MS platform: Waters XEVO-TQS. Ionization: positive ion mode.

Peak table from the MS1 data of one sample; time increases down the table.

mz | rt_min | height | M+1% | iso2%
763.570 | 9.13 | 1.0e8 | - | -
763.634 | 9.13 | 9.3e7 | - | -
763.762 | 9.13 | 7.8e7 | - | -
763.826 | 9.13 | 7.0e7 | - | -
763.890 | 9.13 | 5.7e7 | - | -
783.864 | 9.16 | 1.3e8 | - | -
763.378 | 9.16 | 1.3e8 | - | -
763.698 | 9.16 | 8.6e7 | - | -
736.554 | 9.16 | 6.4e7 | - | -
781.815 | 9.16 | 6.0e7 | - | -
784.824 | 9.16 | 5.8e7 | - | -
735.914 | 9.19 | 1.2e8 | - | -
733.865 | 9.19 | 1.1e8 | - | -
736.106 | 9.19 | 9.8e7 | - | -
735.978 | 9.23 | 1.2e8 | - | -
736.170 | 9.23 | 1.0e8 | - | -
736.042 | 9.23 | 9.8e7 | - | -
736.234 | 9.23 | 8.9e7 | - | -
736.298 | 9.23 | 8.1e7 | - | -
791.930 | 9.26 | 1.3e8 | - | -
808.767 | 9.26 | 1.2e8 | - | -
809.279 | 9.26 | 1.2e8 | - | -
792.826 | 9.26 | 1.2e8 | - | -
808.831 | 9.26 | 1.2e8 | - | -
792.890 | 9.26 | 1.2e8 | - | -
809.215 | 9.26 | 1.2e8 | - | -
809.151 | 9.26 | 1.1e8 | - | -
809.023 | 9.26 | 1.1e8 | - | -
793.018 | 9.26 | 1.1e8 | - | -
809.343 | 9.26 | 1.1e8 | - | -
809.407 | 9.26 | 1.1e8 | - | -
809.087 | 9.26 | 1.1e8 | - | -
809.471 | 9.26 | 1.1e8 | - | -
808.895 | 9.26 | 1.0e8 | - | -
808.959 | 9.26 | 1.0e8 | - | -
809.535 | 9.26 | 1.0e8 | - | -
793.403 | 9.26 | 1.0e8 | - | -
793.339 | 9.26 | 1.0e8 | - | -
809.599 | 9.26 | 9.8e7 | - | -
800.381 | 9.26 | 9.6e7 | - | -
800.509 | 9.26 | 9.3e7 | - | -
800.317 | 9.26 | 9.2e7 | - | -
800.573 | 9.26 | 9.1e7 | - | -
800.189 | 9.26 | 8.5e7 | - | -
800.252 | 9.26 | 8.4e7 | - | -
800.637 | 9.26 | 8.3e7 | - | -
800.125 | 9.26 | 8.2e7 | - | -
809.727 | 9.26 | 8.2e7 | - | -
800.701 | 9.26 | 8.1e7 | - | -
814.913 | 9.30 | 1.3e8 | - | -
814.977 | 9.30 | 1.3e8 | - | -
744.813 | 9.30 | 1.3e8 | - | -
789.305 | 9.30 | 1.3e8 | - | -
628.553 | 9.30 | 1.3e8 | - | -
628.489 | 9.30 | 1.3e8 | - | -
628.617 | 9.30 | 1.3e8 | - | -
789.433 | 9.30 | 1.3e8 | - | -
745.069 | 9.30 | 1.3e8 | - | -
744.941 | 9.30 | 1.3e8 | - | -
744.877 | 9.30 | 1.3e8 | - | -
789.369 | 9.30 | 1.3e8 | - | -
745.197 | 9.30 | 1.3e8 | - | -
745.005 | 9.30 | 1.3e8 | - | -
770.804 | 9.30 | 1.3e8 | - | -
743.980 | 9.30 | 1.3e8 | - | -
745.261 | 9.30 | 1.3e8 | - | -
745.325 | 9.30 | 1.3e8 | - | -
770.868 | 9.30 | 1.3e8 | - | -
789.497 | 9.30 | 1.3e8 | - | -
815.297 | 9.30 | 1.3e8 | - | -
745.389 | 9.30 | 1.3e8 | - | -
789.561 | 9.30 | 1.3e8 | - | -
628.681 | 9.30 | 1.2e8 | - | -
815.233 | 9.30 | 1.2e8 | - | -
745.517 | 9.30 | 1.2e8 | - | -
815.169 | 9.30 | 1.2e8 | - | -
793.082 | 9.30 | 1.2e8 | - | -
745.453 | 9.30 | 1.2e8 | - | -
745.581 | 9.30 | 1.1e8 | - | -
770.996 | 9.30 | 1.1e8 | - | -
792.955 | 9.30 | 1.1e8 | - | -
767.795 | 9.30 | 1.1e8 | - | -
789.625 | 9.30 | 1.1e8 | - | -
793.147 | 9.30 | 1.1e8 | - | -
793.211 | 9.30 | 1.1e8 | - | -
789.818 | 9.30 | 1.0e8 | - | -
743.916 | 9.30 | 1.0e8 | - | -
793.275 | 9.30 | 1.0e8 | - | -
789.690 | 9.30 | 9.9e7 | - | -
800.445 | 9.30 | 9.8e7 | - | -
785.784 | 9.30 | 7.5e7 | - | -
146.617 | 9.40 | 1.3e8 | - | -
146.553 | 9.40 | 1.3e8 | - | -
146.489 | 9.40 | 1.3e8 | - | -
147.258 | 9.40 | 1.3e8 | - | -
145.400 | 9.40 | 1.1e8 | - | -
147.322 | 9.40 | 9.9e7 | - | -
146.425 | 9.40 | 9.3e7 | - | -
147.386 | 9.40 | 6.0e7 | - | -
234.026 | 9.50 | 1.2e7 | - | -
